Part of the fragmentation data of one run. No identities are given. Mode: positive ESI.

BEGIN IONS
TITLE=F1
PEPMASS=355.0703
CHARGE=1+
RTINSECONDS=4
50.0431 3
59.9301 3
73.0468 8
91.0568 100
105.0464 3
114.0733 10
268.9770 40
270.9564 3
285.0085 89
286.9880 21
287.1852 4
303.0194 54
355.0689 89
END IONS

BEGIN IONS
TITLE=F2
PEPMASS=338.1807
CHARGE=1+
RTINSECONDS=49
74.0596 6
85.0280 4
87.0435 2
88.0753 11
98.0596 6
100.0753 3
101.0593 2
102.0546 2
111.0435 2
112.0754 7
114.0909 2
116.0701 3
118.0859 30
124.0749 1
128.1062 2
129.0547 2
132.1015 17
142.0858 10
144.1013 2
156.1010 4
158.0802 1
160.0964 63
174.1121 63
178.1076 5
188.1276 3
192.1227 27
263.0608 2
272.0651 2
288.1439 2
292.0815 2
294.1454 1
306.1529 3
320.0730 4
320.1290 5
320.1693 18
338.1834 100
END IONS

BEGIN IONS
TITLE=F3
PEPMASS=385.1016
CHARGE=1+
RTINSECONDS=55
261.1186 3
305.1439 100
321.1083 1
339.1176 1
349.1024 1
367.1123 3
367.1537 2
385.0978 30
END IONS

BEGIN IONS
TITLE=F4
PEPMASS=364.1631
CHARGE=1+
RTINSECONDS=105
77.9921 10
81.0918 10
82.0242 11
87.9621 11
89.0788 10
99.9931 10
120.1303 9
137.1314 9
155.0812 10
178.0862 11
194.1163 10
231.1142 11
244.1229 34
266.1750 19
272.0900 21
290.1068 21
290.1452 21
300.0859 45
300.1245 22
302.1019 20
304.0800 28
304.1268 12
318.0986 57
318.1397 30
319.1272 33
320.1135 24
320.1542 16
328.0827 17
328.1189 11
329.1124 10
336.1086 30
346.0902 83
346.1361 100
347.1216 62
END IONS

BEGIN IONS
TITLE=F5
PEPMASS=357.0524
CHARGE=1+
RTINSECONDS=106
207.0527 3
233.0682 6
251.0798 5
277.0947 91
293.1132 1
294.0959 1
295.1037 5
311.1250 1
312.1050 1
321.1084 2
322.0908 1
339.1187 4
339.1574 1
357.0509 100
END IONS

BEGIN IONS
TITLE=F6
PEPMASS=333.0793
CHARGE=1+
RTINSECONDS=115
261.1317 1
275.0732 4
287.1053 1
287.1371 1
289.1232 2
305.1128 1
315.0612 1
315.0965 3
315.1332 2
333.0781 100
END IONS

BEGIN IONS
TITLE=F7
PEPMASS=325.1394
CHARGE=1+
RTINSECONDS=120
124.0760 1
142.0505 1
233.0945 1
234.1129 1
235.1081 1
235.1448 1
246.1135 1
247.1081 1
251.1058 1
261.0910 2
261.1238 2
262.1063 2
263.1043 1
263.1388 2
264.0884 1
264.1241 1
265.0842 1
265.1184 3
266.1026 2
279.1006 4
279.1351 6
280.0821 1
280.1163 2
281.1142 1
281.1525 1
289.0840 2
289.1193 4
290.1026 2
293.1156 1
297.1143 1
307.0948 9
307.1303 23
307.1646 1
308.0779 1
308.1146 4
325.1409 100
END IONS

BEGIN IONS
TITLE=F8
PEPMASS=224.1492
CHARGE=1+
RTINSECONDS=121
79.0573 2
110.0601 4
120.0813 6
122.0602 3
124.0755 2
140.0706 4
148.0393 2
150.0552 3
150.0914 7
152.0712 3
154.0873 2
160.0758 3
160.1116 45
162.0911 4
164.0343 3
164.0705 7
164.1073 2
165.0548 4
166.0509 4
178.0495 10
178.0861 21
178.1222 100
180.0662 2
180.1020 9
182.0822 5
188.1080 6
196.0444 2
196.0613 7
196.0963 19
197.0616 3
206.0438 20
206.0803 66
206.1168 50
206.1548 3
207.0810 2
221.8261 3
END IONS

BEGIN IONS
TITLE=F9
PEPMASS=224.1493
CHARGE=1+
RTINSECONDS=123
120.0811 7
122.0605 4
124.0760 8
134.0598 6
150.0913 11
152.0711 11
156.9611 4
160.1124 14
161.0957 4
162.0912 5
162.1266 5
164.0338 4
164.0705 15
164.1070 7
165.0549 10
166.0505 15
178.0489 20
178.0853 54
178.1220 48
180.0662 6
180.1005 19
182.0817 9
188.0715 8
188.1076 13
192.0657 11
193.0621 4
196.0433 5
196.0612 13
196.0744 6
196.0960 41
200.9726 5
206.0094 7
206.0437 26
206.0800 100
206.1163 58
206.1540 9
END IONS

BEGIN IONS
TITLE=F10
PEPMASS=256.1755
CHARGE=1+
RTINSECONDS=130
156.1015 11
158.0939 3
164.1059 10
166.0862 3
178.1215 3
181.0723 4
182.0813 3
182.1171 100
192.0651 8
192.1012 5
193.1049 3
194.0806 3
194.1182 5
195.1821 3
196.0591 9
196.0968 10
196.1320 15
210.0217 5
210.0750 15
210.1104 12
210.1293 4
210.1491 7
214.0535 5
214.1072 6
220.0607 9
220.0963 6
220.1319 8
228.0663 9
228.0992 13
238.0713 23
238.0888 5
238.1055 26
238.1222 3
238.1401 18
239.1093 3
246.2153 3
END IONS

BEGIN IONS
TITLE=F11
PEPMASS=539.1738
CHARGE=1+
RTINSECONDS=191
80.0589 10
100.0208 11
124.0760 15
149.0603 10
223.0961 14
319.1250 13
346.8469 10
349.1808 26
380.1091 10
393.2070 51
407.1881 100
493.1677 11
521.1798 25
END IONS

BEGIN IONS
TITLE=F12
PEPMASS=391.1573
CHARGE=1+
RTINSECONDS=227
52.0599 1
53.0354 1
56.9683 1
77.9953 1
78.9300 1
80.0222 1
99.9053 1
112.8881 1
149.9922 1
152.0700 1
184.0965 1
189.0891 1
237.1430 1
246.2212 1
271.2398 1
303.1357 2
319.1722 32
327.1296 1
329.1423 2
331.1259 2
331.1621 2
333.1509 9
345.1421 5
345.1781 2
346.1630 1
347.1490 3
349.1405 1
355.1234 1
363.0736 2
363.1569 2
373.1364 8
373.1782 7
391.1519 100
END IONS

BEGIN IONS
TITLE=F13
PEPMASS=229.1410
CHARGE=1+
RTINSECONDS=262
157.1004 1
169.1006 1
173.0956 1
183.0799 1
183.1164 2
187.0748 1
187.1115 1
201.0886 2
201.1269 2
211.0183 1
211.0760 1
211.1114 1
229.1404 100
END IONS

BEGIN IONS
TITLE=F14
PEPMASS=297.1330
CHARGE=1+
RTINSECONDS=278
83.0486 3
97.0644 6
109.0646 2
113.0596 2
123.0807 2
124.0757 2
125.0592 2
135.0804 2
137.0591 9
173.0962 3
177.0899 2
183.0645 2
187.1114 3
191.1061 8
195.1158 2
205.1216 27
209.1319 2
215.1059 11
217.1226 3
219.1008 3
223.1113 3
223.1316 3
233.1164 100
235.1312 7
237.0901 2
237.1108 3
237.1309 4
241.1217 2
251.1264 91
253.1584 2
255.1088 2
255.1331 3
261.1095 7
269.1130 5
269.1520 5
279.1199 23
END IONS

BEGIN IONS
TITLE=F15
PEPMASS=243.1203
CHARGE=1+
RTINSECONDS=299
157.1014 1
168.0568 1
169.0606 2
169.1014 1
171.0807 1
171.1170 1
173.0954 1
183.0805 1
183.1163 1
187.0734 1
187.1112 1
197.0965 2
197.1320 3
199.1118 1
201.0907 2
201.1271 2
215.0685 1
215.0919 1
215.1059 2
215.1424 2
225.0904 1
225.1264 2
243.1192 100
END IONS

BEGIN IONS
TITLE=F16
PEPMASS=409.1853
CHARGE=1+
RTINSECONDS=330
109.1001 4
121.0639 4
121.1002 4
135.0797 6
137.0594 3
139.0741 4
149.0947 4
151.0744 4
165.0896 4
175.1101 4
179.1057 5
199.1105 4
217.1209 4
229.1203 4
231.0997 4
243.1366 4
255.1361 3
257.1158 3
257.1514 4
267.1358 4
285.1457 5
299.1624 4
303.1573 4
309.1457 4
327.1627 8
331.1509 3
345.1694 7
347.1812 4
349.1635 5
355.1518 5
363.1430 4
363.1852 6
373.1631 7
391.1316 6
391.1745 12
409.1808 100
END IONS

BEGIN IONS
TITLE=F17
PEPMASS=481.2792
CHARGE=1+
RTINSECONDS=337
95.0850 34
109.0646 42
119.0853 45
121.1006 34
133.1007 38
135.0802 34
137.0959 33
147.0804 35
151.0748 41
153.0906 38
157.1009 37
163.0753 54
163.1117 37
173.0958 46
185.0945 34
194.0803 37
199.1115 41
203.1443 36
205.0864 33
215.1069 43
217.1225 36
219.1012 34
229.1201 39
233.1526 35
243.0998 40
257.1528 33
303.1597 53
309.1838 58
315.2314 67
325.2163 43
327.1949 36
349.2136 35
369.2043 46
419.2585 55
445.1908 70
463.2038 100
END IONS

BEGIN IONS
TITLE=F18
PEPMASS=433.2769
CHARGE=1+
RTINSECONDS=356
133.1007 1
151.0748 1
173.0948 1
309.1828 1
369.1671 1
369.2072 1
373.1640 1
387.1767 1
389.1529 1
389.1913 1
397.1604 1
397.2020 1
398.1691 1
415.1667 1
415.2212 1
416.1671 1
433.2809 100
END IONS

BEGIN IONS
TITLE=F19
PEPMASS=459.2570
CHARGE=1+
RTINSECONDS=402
387.2346 39
388.2378 4
441.2267 1
459.2553 100
END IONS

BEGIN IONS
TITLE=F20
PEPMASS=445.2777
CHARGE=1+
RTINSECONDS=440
95.0852 43
107.0851 36
109.1008 49
119.0850 39
131.0848 38
133.1009 38
135.0798 46
147.0796 34
149.0961 35
151.0746 40
157.1002 35
175.1115 34
177.1273 37
189.1271 35
243.1367 43
401.1895 39
427.2083 100
END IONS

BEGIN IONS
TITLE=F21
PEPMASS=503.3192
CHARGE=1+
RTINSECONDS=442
298.2370 1
503.3180 100
END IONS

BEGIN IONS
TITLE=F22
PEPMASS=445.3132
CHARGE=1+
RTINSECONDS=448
95.0854 61
103.0387 47
107.0852 54
109.1007 42
111.0802 44
119.0849 88
121.1007 47
123.0807 42
133.1009 45
135.0800 39
139.0746 41
145.1012 55
147.1169 73
149.0958 68
151.0755 58
157.1001 42
159.1161 45
180.1013 83
183.1168 42
187.1114 41
201.1267 48
225.1427 48
227.1418 42
245.1546 47
353.2108 43
371.1542 100
381.2042 58
399.2152 56
409.2327 43
427.2088 75
END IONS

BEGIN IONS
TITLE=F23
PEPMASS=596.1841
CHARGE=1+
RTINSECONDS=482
62.0596 8
81.0699 4
95.0855 5
97.1010 3
107.0852 4
109.1012 5
111.0802 3
111.1171 2
113.0960 3
121.1012 3
123.1173 3
133.1014 3
137.1326 3
142.0264 2
147.1170 2
149.1330 2
155.0099 11
173.0209 4
198.0524 3
216.0634 5
217.1945 14
225.2218 3
235.2051 22
258.1256 3
260.1231 4
271.2248 8
272.2623 2
278.2471 9
296.2583 4
309.2417 100
327.2516 26
372.1485 5
374.1451 18
376.1441 7
389.2085 4
455.1640 6
END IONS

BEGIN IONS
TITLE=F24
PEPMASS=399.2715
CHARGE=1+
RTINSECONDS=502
95.0855 1
107.0854 1
109.0647 1
109.1011 1
119.0856 1
121.1011 1
133.0857 1
133.1011 1
135.0799 1
145.1009 1
147.1169 1
149.0963 1
151.0749 1
159.1171 1
161.0976 1
171.1167 1
173.1329 1
175.1123 1
187.1484 1
191.1442 1
201.1271 1
211.1474 1
217.1216 1
221.1522 2
239.1418 1
255.2118 1
335.2018 1
339.1944 1
339.2302 1
353.2099 2
353.2478 1
363.2307 1
381.2042 3
381.2419 2
381.3113 2
399.2706 100
END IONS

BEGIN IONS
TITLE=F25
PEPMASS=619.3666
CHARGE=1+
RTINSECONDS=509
321.2051 15
331.1698 24
389.2103 28
561.3581 100
562.3566 32
601.3461 20
END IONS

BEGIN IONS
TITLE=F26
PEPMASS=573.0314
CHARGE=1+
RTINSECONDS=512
98.9836 3
124.9994 83
143.0101 4
169.0256 100
170.0287 1
174.9920 2
201.0075 5
203.0045 2
245.0335 14
247.0305 4
248.9916 1
267.0023 32
343.0101 15
345.0076 6
419.0172 3
421.0151 3
END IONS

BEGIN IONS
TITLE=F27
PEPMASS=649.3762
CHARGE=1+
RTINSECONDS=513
109.1009 2
121.1013 2
147.0806 2
163.1121 2
167.1058 2
207.1369 2
347.0942 6
369.1587 8
369.1959 2
370.1594 2
387.1684 3
443.2607 2
487.2859 55
488.2894 13
505.3362 9
506.3383 3
521.2655 2
577.3539 100
578.3575 31
END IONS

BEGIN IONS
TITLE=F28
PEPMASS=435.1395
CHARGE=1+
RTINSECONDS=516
81.0690 1
95.0847 2
107.0845 1
109.1008 2
121.0392 14
121.1007 2
123.1157 2
133.1005 1
135.1163 1
139.0497 5
141.1271 3
145.1010 2
149.0953 1
159.1156 1
165.0900 1
175.0954 1
187.1097 1
235.0325 1
243.0461 4
257.0618 4
321.1418 1
335.1234 3
371.0947 3
389.1068 16
394.1108 11
399.2574 1
407.1174 37
412.1227 100
417.2738 37
418.2737 2
430.1336 52
431.1487 1
435.1393 14
END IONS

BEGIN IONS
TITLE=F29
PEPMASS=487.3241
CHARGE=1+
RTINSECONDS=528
445.2749 1
487.3227 100
END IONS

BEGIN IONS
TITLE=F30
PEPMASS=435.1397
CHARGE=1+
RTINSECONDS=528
69.0699 2
81.0694 3
83.0852 2
89.0594 2
93.0695 2
95.0851 3
97.1008 3
107.0849 3
109.1008 3
112.1116 100
113.1149 26
119.0849 2
121.1010 3
133.1007 2
135.0795 3
135.1166 2
136.9995 4
137.0596 2
149.0954 2
155.0104 8
159.1168 2
173.0961 2
175.1113 2
177.1271 6
178.1304 3
193.0254 2
211.0359 2
266.2101 2
267.2157 2
299.2559 5
375.2143 3
398.3044 3
399.3062 3
416.3149 12
417.2357 2
417.3180 49
END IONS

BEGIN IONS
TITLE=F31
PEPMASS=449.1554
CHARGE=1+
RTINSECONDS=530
81.0694 3
95.0846 2
107.0849 3
109.0641 3
109.1009 3
119.0847 3
121.1003 3
123.1162 2
131.0846 2
133.1003 3
135.1158 2
145.1004 3
147.1160 2
149.0951 2
151.0743 2
159.0794 2
159.1156 3
161.0954 2
161.1316 3
163.1106 2
165.0894 3
215.1423 2
256.2631 2
284.9866 4
299.0018 3
302.9958 3
365.0863 4
383.0968 12
385.1125 3
403.1224 31
408.1268 13
421.1330 72
426.1383 100
431.2571 3
444.1491 55
449.1497 12
END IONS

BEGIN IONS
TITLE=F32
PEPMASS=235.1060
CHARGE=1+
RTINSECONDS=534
111.0532 17
151.0386 45
152.0419 1
235.1056 100
END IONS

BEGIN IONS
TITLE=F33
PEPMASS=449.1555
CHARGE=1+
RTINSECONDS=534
89.0595 4
95.0853 3
97.1008 4
105.0698 3
107.0854 3
109.1008 5
111.1166 4
119.0853 3
121.1010 3
123.1168 3
133.0856 3
133.1008 3
135.1167 5
136.9994 3
137.1328 3
145.1008 4
155.0094 8
157.0147 3
159.1168 3
163.0748 2
175.1115 3
189.1274 3
199.1123 2
239.1439 2
243.0475 7
257.0625 12
271.0782 6
383.0947 4
403.1230 19
408.1258 11
421.1334 57
426.1388 100
431.2562 3
444.1502 52
445.1620 3
449.1497 12
END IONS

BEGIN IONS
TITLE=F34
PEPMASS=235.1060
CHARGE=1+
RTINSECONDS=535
111.0533 16
151.0387 43
235.1058 100
END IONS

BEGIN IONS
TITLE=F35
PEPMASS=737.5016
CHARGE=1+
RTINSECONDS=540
737.5004 100
737.6133 3
737.6625 3
END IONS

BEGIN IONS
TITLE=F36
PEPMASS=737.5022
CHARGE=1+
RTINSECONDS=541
737.4998 100
737.6120 3
737.6624 3
END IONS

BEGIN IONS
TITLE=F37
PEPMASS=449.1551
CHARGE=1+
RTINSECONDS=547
87.9767 52
90.8846 49
92.9931 49
114.0753 58
159.9098 58
161.0975 51
232.8389 49
244.1475 100
400.4620 48
442.3560 57
END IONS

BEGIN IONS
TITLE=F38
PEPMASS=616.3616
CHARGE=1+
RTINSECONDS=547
133.0854 2
156.1015 5
192.1743 2
207.1730 1
220.1704 2
237.1487 1
251.1641 2
266.2113 4
281.2121 2
290.1516 2
294.2068 4
309.2045 1
318.1455 6
364.1866 1
408.3237 4
426.3336 3
450.3199 2
482.3614 12
500.3719 32
506.2977 2
518.3823 100
524.3099 1
580.3377 9
598.3470 7
616.3585 21
END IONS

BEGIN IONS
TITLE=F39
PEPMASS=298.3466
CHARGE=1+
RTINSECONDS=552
116.1066 2
298.3459 100
END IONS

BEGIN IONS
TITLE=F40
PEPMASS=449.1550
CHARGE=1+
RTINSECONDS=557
81.0697 3
89.0592 3
95.0851 3
107.0849 3
109.1008 4
111.1167 2
119.0855 3
121.0391 6
121.1003 3
123.1169 2
133.0858 2
133.1010 3
135.0800 3
149.0962 2
155.0096 4
159.1167 2
161.1324 2
163.1115 2
175.1120 2
203.1431 2
233.1541 2
299.1097 2
312.2602 2
365.0855 2
367.1019 4
383.0960 17
385.1106 5
403.1217 45
406.1130 2
408.1260 3
421.1327 100
426.1379 28
431.2932 10
444.1496 15
445.1699 2
449.1486 3
END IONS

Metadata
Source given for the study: environmental samples
Acquired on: LTQ Orbitrap Elite
This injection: latitude and longitude as deposited: 32.54 N, 117.13 W; site: Border Field; material: seawater or river water; setting: surf zone; method: LC-MS/MS positive mode, LTQ Orbitrap Elite; extract: PPL solid-phase extraction
Study: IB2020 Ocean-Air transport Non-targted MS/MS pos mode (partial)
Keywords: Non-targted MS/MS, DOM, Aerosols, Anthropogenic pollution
